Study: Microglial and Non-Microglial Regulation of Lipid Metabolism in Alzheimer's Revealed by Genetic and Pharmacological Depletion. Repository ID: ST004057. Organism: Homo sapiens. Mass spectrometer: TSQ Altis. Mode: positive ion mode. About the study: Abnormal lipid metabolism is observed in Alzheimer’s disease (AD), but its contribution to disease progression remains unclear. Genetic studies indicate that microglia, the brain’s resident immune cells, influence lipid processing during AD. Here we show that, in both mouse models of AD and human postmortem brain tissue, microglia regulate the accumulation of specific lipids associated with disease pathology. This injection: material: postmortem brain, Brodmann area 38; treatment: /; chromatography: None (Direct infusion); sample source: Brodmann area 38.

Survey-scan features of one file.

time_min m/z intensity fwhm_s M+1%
5.86 665.6 3.6e5 4 -
5.86 646.7 3.1e5 38 -
5.86 600.9 3.0e5 23 -
5.86 996.4 2.6e5 25 -
5.88 829.7 3.7e5 31 -
5.88 624.9 3.5e5 10 -
5.88 643.1 3.3e5 14 -
5.88 830.8 3.2e5 12 -
5.88 699.4 3.2e5 16 -
5.88 616.7 2.7e5 30 -
5.88 837.0 2.7e5 6 -
5.88 676.1 2.7e5 18 -
5.89 670.6 7.7e5 5 59
5.89 631.8 4.2e5 6 -
5.89 704.5 3.3e5 42 -
5.89 630.9 3.1e5 19 -
5.89 626.3 2.8e5 16 -
5.89 745.2 2.6e5 18 -
5.91 605.0 4.0e5 9 -
5.91 718.6 4.0e5 43 -
5.91 748.8 3.7e5 31 -
5.91 714.1 3.7e5 18 68
5.91 621.5 3.4e5 5 -
5.91 746.4 3.2e5 20 -
5.91 721.5 3.2e5 13 -
5.91 671.2 3.2e5 24 -
5.91 829.3 3.1e5 6 -
5.91 726.5 2.9e5 17 -
5.91 896.9 2.5e5 26 -
5.91 860.5 2.4e5 5 -
5.91 995.4 2.3e5 8 -
5.91 685.2 2.3e5 22 -
5.92 629.2 4.3e5 5 -
5.92 627.2 3.9e5 21 58
5.92 700.6 3.7e5 41 -
5.92 665.0 3.5e5 10 -
5.92 643.7 3.1e5 6 -
5.92 703.9 3.0e5 11 -
5.92 659.5 3.0e5 14 -
5.92 689.0 2.9e5 6 -
